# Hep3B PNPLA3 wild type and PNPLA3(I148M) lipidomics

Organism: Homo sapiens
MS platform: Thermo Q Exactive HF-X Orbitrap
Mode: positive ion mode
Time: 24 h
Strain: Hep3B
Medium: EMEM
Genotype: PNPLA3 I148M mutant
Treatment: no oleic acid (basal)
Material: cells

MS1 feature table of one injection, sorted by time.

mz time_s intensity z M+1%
766.6553 976 5.2e5 - -
590.5871 977 1.6e6 1 47
608.5976 977 1.6e6 1 46
630.5797 977 1.6e6 1 42
817.7027 977 1.3e6 - -
980.2782 978 6.9e6 1 89
1009.2883 978 9.0e5 1 44
1007.2888 978 8.1e5 1 97
816.6990 980 5.1e6 - -
800.6163 980 2.7e6 1 52
837.6765 980 1.0e6 - -
648.6276 980 6.0e5 - -
794.6421 980 5.3e5 - -
990.7451 981 8.3e5 1 55
896.6374 981 6.4e5 1 75
572.5767 981 5.1e5 - -
737.5479 981 5.0e5 1 43
716.6188 982 1.6e6 - -
721.5743 982 1.3e6 1 57
956.8757 983 7.6e5 1 66
939.8488 984 4.0e6 1 59
866.6632 984 2.0e6 1 56
868.6776 984 1.4e6 - -
1177.8307 984 9.4e5 1 65
986.8853 984 6.9e5 - -
815.6379 984 6.3e5 - -
961.8300 984 6.1e5 1 68
852.6426 984 6.1e5 1 56
813.7750 984 5.8e5 - -
920.8833 984 5.3e5 - -
1268.0962 984 2.8e6 1 83
1294.1122 985 1.2e6 1 110
671.5584 986 6.5e6 1 44
1158.7849 986 5.1e6 1 77
632.6339 986 3.2e6 1 43
367.3206 986 2.8e6 1 25
1118.7923 986 2.6e6 1 80
631.5656 986 1.4e6 1 49
650.6436 986 9.8e5 1 42
869.6820 986 8.7e5 1 30
974.7509 986 8.3e5 - -
919.8801 986 6.1e5 - -
828.7034 987 4.8e6 - -
687.5332 987 1.8e6 - -
832.6218 987 1.6e6 1 49
820.6620 989 1.2e6 1 48
1232.0403 989 9.3e5 1 108
648.6283 989 8.6e5 1 44
798.6817 990 6.1e6 1 49
635.5011 990 5.4e6 1 42
616.6030 990 3.9e6 1 48
1211.1103 990 2.5e6 1 82
780.6711 990 1.6e6 1 68
656.5953 990 1.5e6 - -
829.7065 990 1.4e6 - -
678.6035 990 6.7e5 - -
275.2775 990 5.0e5 - -
1242.0809 991 5.6e6 1 92
634.6133 991 5.2e6 1 44
830.7076 991 2.2e6 1 52
1237.1252 991 1.7e6 1 92
854.7078 991 1.1e6 1 70
872.6378 991 7.3e5 - -
668.6549 991 5.0e5 - -
605.5503 992 4.6e6 1 37
339.2893 992 4.3e6 1 26
661.5168 992 3.6e6 1 44
790.6866 992 3.4e6 1 25
688.5205 992 1.0e6 - -
965.8637 992 9.6e5 1 49
834.6356 992 6.8e5 - -
1258.0552 992 5.8e5 1 73
684.6119 993 1.4e6 - -
826.6314 995 1.7e6 1 41
708.6094 996 9.3e5 - -
690.6033 996 5.3e5 1 58
758.6061 997 1.6e6 1 46
707.4910 997 7.2e5 - -
580.6026 998 3.4e6 1 43
602.5851 998 6.8e5 1 47
850.6306 999 1.3e6 1 54
1318.2330 1000 2.4e6 1 83
612.6079 1000 1.2e6 1 54
684.6513 1000 6.7e5 - -
706.6817 1000 6.2e5 - -
686.5853 1001 2.7e6 1 45
654.6140 1001 1.7e6 1 52
676.6715 1001 1.4e6 1 46
1296.2519 1001 5.9e5 1 77
974.7504 1002 1.6e6 1 61
856.6786 1002 5.3e5 1 56
808.6214 1003 3.8e6 1 50
989.8621 1003 1.8e6 1 75
860.6386 1003 5.1e5 - -
1011.9174 1004 2.6e6 1 76
838.6315 1004 1.3e6 1 64
1026.9483 1004 7.8e5 - -
986.9150 1004 6.2e5 - -
1025.9351 1004 5.8e5 - -
947.9114 1005 3.4e6 1 71
810.6824 1005 8.0e5 1 57
826.6688 1006 5.9e5 - -
823.6668 1007 1.8e6 1 48
860.6948 1008 1.4e6 1 56
1138.8192 1008 5.8e5 1 72
838.7124 1009 4.3e6 1 50
820.7036 1009 8.7e5 1 57
628.6000 1009 4.0e6 1 42
650.6564 1009 2.2e6 1 45
666.6527 1010 3.7e6 1 45
660.5691 1010 1.5e6 1 40
1266.2020 1010 9.9e5 1 91
586.5924 1010 8.1e5 1 62
634.6133 1010 7.1e5 1 51
714.6887 1011 6.6e5 1 45
697.6623 1012 6.0e5 1 62
1150.8190 1013 1.6e6 1 78
1102.8050 1013 7.6e5 - -
1172.8010 1013 5.1e5 1 53
1076.7891 1015 7.1e5 1 73
1054.2972 1016 3.3e6 1 101
1103.8078 1016 5.7e5 - -
1082.3088 1016 5.3e5 1 105
828.6476 1017 3.3e6 1 50
636.6290 1017 1.4e6 - -
800.6518 1017 6.5e5 - -
746.6580 1019 3.4e6 - -
892.6794 1020 6.5e5 1 64
751.5640 1020 5.0e5 1 50
876.6471 1021 3.7e6 1 61
1367.9143 1024 3.1e6 1 85
1384.9410 1024 2.0e6 1 87
1389.8956 1024 8.7e5 1 83
877.6903 1024 5.9e5 - -
780.6262 1024 5.5e5 1 47
692.6664 1025 6.2e6 1 46
686.5853 1025 2.3e6 1 38
1318.2330 1025 1.8e6 1 88
612.6082 1025 1.0e6 1 48
654.6386 1025 9.4e5 1 54
986.8822 1025 5.1e5 - -
863.6984 1026 1.2e6 1 58
661.6121 1026 6.5e5 - -
383.3308 1027 2.1e6 - -
1180.8299 1027 1.8e6 1 60
824.6140 1028 8.9e5 1 47
724.6050 1029 2.3e6 - -
876.6875 1029 9.4e5 - -
729.6603 1029 2.5e6 - -
644.6346 1031 1.3e6 1 49
662.6448 1032 1.6e6 - -
684.6227 1032 1.2e6 - -
624.6286 1032 9.3e5 1 52
727.5638 1032 5.5e5 1 52
776.6528 1035 1.9e6 1 59
870.6944 1036 4.4e6 1 47
844.6795 1036 4.3e6 1 61
874.6548 1036 2.6e6 1 54
918.6920 1036 8.2e5 - -
906.6723 1036 5.2e5 - -
650.6429 1037 8.8e5 1 46
384.3253 1037 8.0e5 1 33
878.6603 1038 1.4e6 1 55
815.7905 1038 1.2e6 1 67
921.7148 1038 5.9e5 - -
1011.9172 1038 4.9e6 1 73
984.9058 1038 3.9e6 1 94
989.8612 1038 3.3e6 1 69
819.7123 1038 1.2e6 1 27
808.9329 1038 1.1e6 - -
905.6705 1038 1.0e6 - -
822.5465 1038 1.0e6 - -
809.9240 1038 5.5e5 - -
973.6585 1038 5.4e5 1 57
947.9114 1039 5.1e6 1 69
1025.9322 1039 9.9e5 1 101
803.6739 1039 7.4e5 - -
822.5567 1039 7.3e5 1 72
866.6600 1039 5.2e5 1 70
369.3515 1040 1.1e6 1 35
668.6553 1040 8.6e5 1 57
797.6903 1040 8.4e5 - -
1247.1655 1040 7.8e5 - -
816.6121 1040 7.5e5 - -
703.5689 1040 5.6e5 1 52
701.5474 1040 5.5e5 - -
1186.8153 1041 1.9e6 1 81
920.7086 1041 1.1e6 - -
660.6640 1041 8.5e5 1 47
1146.8228 1041 5.9e5 1 71
214.4527 1041 5.4e5 - -
816.7735 1041 5.1e5 - -
919.6991 1041 5.1e5 - -
620.6338 1042 3.5e6 1 45
852.6846 1042 3.5e6 1 47
1181.8613 1042 2.8e6 1 74
642.6161 1042 9.1e5 - -
725.6093 1042 6.7e5 1 33
821.7094 1042 5.7e5 - -
878.6997 1043 7.6e5 - -
